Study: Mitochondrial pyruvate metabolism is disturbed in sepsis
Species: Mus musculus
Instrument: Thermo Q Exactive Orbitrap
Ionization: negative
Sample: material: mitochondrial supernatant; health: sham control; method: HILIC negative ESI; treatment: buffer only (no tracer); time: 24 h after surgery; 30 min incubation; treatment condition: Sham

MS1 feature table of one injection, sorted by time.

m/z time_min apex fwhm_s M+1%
171.910 14.74 4.3e5 35 -
226.144 14.75 3.3e6 126 -
141.019 14.75 2.2e6 3 -
116.983 14.75 5.0e5 30 -
188.913 14.76 4.0e5 26 -
159.066 14.77 2.2e6 59 9
170.991 14.77 8.0e5 35 -
284.110 14.77 5.8e5 57 -
113.061 14.79 1.5e6 43 -
156.067 14.79 1.1e6 47 -
238.108 14.83 1.1e6 180 -
89.991 14.85 3.0e5 25 -
173.082 14.86 5.6e6 64 -
442.047 14.86 5.5e5 21 -
145.051 14.87 4.4e6 48 -
147.030 14.88 2.0e6 2 -
440.049 14.88 1.3e6 18 -
71.014 14.89 8.2e5 32 -
200.129 14.90 2.1e6 79 -
171.030 14.90 3.0e5 14 -
196.954 14.94 3.2e5 20 -
97.029 14.95 2.5e6 24 6
142.022 14.95 3.5e5 20 -
224.056 14.97 3.5e6 28 11
173.909 14.98 3.2e5 61 -
171.030 14.98 3.1e5 5 -
112.085 15.00 7.5e5 39 -
147.030 15.01 2.0e6 8 7
237.074 15.02 5.3e5 26 -
250.108 15.02 4.2e5 44 -
216.087 15.02 3.5e5 182 -
111.081 15.03 9.5e6 42 -
113.022 15.03 1.3e6 204 -
158.893 15.06 3.7e5 77 -
205.035 15.07 2.0e6 23 7
147.030 15.07 1.8e6 6 -
167.035 15.07 4.3e5 34 -
171.030 15.09 3.0e5 22 -
185.009 15.15 9.1e5 26 -
257.102 15.15 4.5e5 37 -
227.090 15.17 3.7e5 35 -
147.030 15.19 1.8e6 6 -
353.160 15.19 3.2e5 24 -
208.134 15.20 2.9e6 102 14
177.040 15.20 1.2e6 44 -
185.082 15.20 8.0e5 207 -
194.082 15.20 3.6e5 413 -
130.944 15.21 1.1e7 43 -
144.045 15.27 3.1e5 82 -
228.123 15.29 2.6e6 34 12
272.113 15.29 1.7e6 34 13
155.002 15.30 7.5e6 26 -
147.030 15.30 1.6e6 5 -
140.035 15.30 7.6e5 32 -
180.066 15.30 4.8e5 53 -
254.139 15.30 4.2e5 99 -
300.180 15.33 1.2e6 65 16
240.160 15.33 8.5e5 65 -
186.113 15.37 1.7e6 108 10
219.050 15.37 5.8e5 36 -
130.944 15.38 1.1e7 5 -
155.002 15.38 6.7e6 172 -
200.092 15.38 3.4e6 41 10
244.155 15.38 6.7e5 136 -
240.123 15.38 6.4e5 4 -
147.030 15.39 1.5e6 6 -
284.149 15.39 3.8e5 69 -
165.019 15.40 4.5e5 31 -
182.988 15.45 3.9e5 77 -
146.090 15.46 9.2e5 41 -
127.076 15.52 1.8e6 127 -
239.079 15.52 3.2e5 9 -
147.030 15.65 1.1e6 17 -
143.035 15.66 8.7e6 30 6
99.045 15.67 1.8e6 31 -
239.079 15.69 3.9e5 3 -
170.119 15.70 2.9e6 129 10
286.237 15.70 7.1e5 58 -
273.181 15.70 4.2e5 52 -
280.158 15.71 1.0e6 31 15
136.077 15.71 7.5e5 166 -
79.019 15.72 3.2e5 30 -
239.079 15.74 3.7e5 15 -
121.029 15.79 4.2e6 64 7
125.061 15.79 3.0e6 37 8
226.072 15.79 2.5e6 30 10
100.934 15.82 7.4e6 3 -
161.009 15.83 4.3e5 23 -
173.009 15.88 3.1e6 24 6
101.061 15.94 8.2e5 63 -
156.103 15.97 6.4e6 256 -
116.921 15.97 3.4e6 231 -
147.030 15.97 1.1e6 9 -
100.934 16.02 8.0e6 11 -
254.103 16.04 3.5e5 5 -
100.934 16.18 7.7e6 9 -
352.156 16.18 2.5e6 388 -
159.103 16.19 8.1e6 10 -
254.103 16.19 3.5e5 21 -
131.071 16.21 1.9e6 52 7
147.030 16.21 1.1e6 15 -
99.082 16.21 8.4e5 57 -
159.103 16.23 1.0e7 2 -
172.098 16.25 8.4e6 39 -
353.160 16.25 3.6e5 269 -
128.108 16.26 3.3e5 41 -
173.101 16.28 7.2e5 38 -
100.934 16.32 7.5e6 5 -
271.137 16.32 4.2e5 57 -
246.980 16.33 3.2e5 140 -
175.061 16.37 5.8e6 6 -
141.017 16.41 1.1e7 11 -
100.934 16.44 7.5e6 6 -
271.202 16.48 3.9e5 77 -
141.017 16.49 1.1e7 8 -
100.934 16.49 8.0e6 13 -
288.180 16.49 3.3e6 99 -
116.921 16.49 3.3e6 27 -
198.113 16.49 1.7e6 69 -
300.107 16.49 5.4e5 33 -
175.061 16.50 9.7e6 9 7
270.134 16.50 3.2e6 59 -
147.030 16.51 1.1e6 12 -
239.089 16.54 6.0e5 39 -
368.152 16.54 3.9e5 384 -
175.061 16.56 8.2e6 2 -
289.184 16.56 5.2e5 89 -
369.274 16.57 5.3e5 33 -
175.061 16.61 7.6e6 12 -
158.090 16.61 1.7e6 58 8
147.030 16.61 9.9e5 8 -
151.040 16.61 6.0e5 219 -
112.085 16.61 4.4e5 38 -
111.081 16.65 5.7e6 40 -
191.019 16.65 5.0e6 47 -
224.129 16.66 3.3e6 42 -
225.132 16.68 4.3e5 40 -
226.072 16.71 4.8e5 5 -
260.105 16.72 4.7e5 41 -
125.024 16.75 8.2e5 60 -
100.934 16.76 7.5e6 6 -
258.134 16.76 2.1e6 44 13
147.030 16.76 9.7e5 10 -
241.105 16.77 7.4e5 41 -
97.029 16.87 9.1e5 40 -
159.030 16.91 8.8e6 34 7
141.017 16.92 1.1e7 7 -
129.056 17.00 8.7e6 17 -
100.934 17.01 7.8e6 10 -
165.041 17.01 1.1e6 23 -
141.017 17.03 1.1e7 7 -
129.056 17.03 1.0e7 2 -
147.030 17.05 1.0e6 13 -
144.067 17.06 5.5e6 13 -
116.921 17.06 3.3e6 42 -
225.061 17.07 4.8e5 26 -
192.023 17.07 3.2e5 46 -
115.040 17.11 4.6e6 23 -
181.009 17.11 4.5e5 357 -
144.067 17.16 5.1e6 5 -
145.087 17.16 4.6e6 10 -
284.113 17.16 9.4e5 39 -
130.059 17.19 8.0e5 69 11
170.082 17.23 5.8e6 13 -
144.067 17.24 6.5e6 24 7
147.030 17.24 9.3e5 8 -
129.056 17.25 1.1e7 6 -
141.017 17.25 1.1e7 8 -
100.934 17.25 7.8e6 12 -
226.069 17.30 8.1e5 37 -
286.238 17.30 4.0e5 44 -
147.030 17.34 9.2e5 6 -
171.086 17.39 7.9e5 39 -
145.087 17.43 8.8e6 16 -
170.082 17.45 8.3e6 13 -
170.082 17.57 8.7e6 22 -
116.921 17.57 3.6e6 78 -
286.128 17.57 1.1e6 52 15
147.030 17.57 9.8e5 22 -
282.097 17.57 9.1e5 31 -
188.101 17.67 4.0e5 44 -
175.097 17.70 6.6e6 36 -
274.165 17.71 1.1e6 65 -
144.111 17.73 3.1e5 37 -
129.056 17.76 1.1e7 13 -
165.019 17.76 2.0e6 25 -
159.066 17.76 1.4e6 65 -
187.097 17.78 4.3e6 89 -
143.108 17.82 3.8e6 40 -
286.165 17.82 2.3e6 67 16
182.118 17.82 1.6e6 56 11
167.035 17.82 1.1e6 27 -
176.101 17.82 6.1e5 42 -
236.092 17.82 5.7e5 45 -
238.071 17.82 4.1e5 28 -
138.092 17.82 3.6e5 62 -
115.922 17.90 8.9e5 3 -
303.191 17.93 4.5e5 76 -
175.097 17.94 5.0e6 22 -
157.051 17.95 1.5e6 36 -
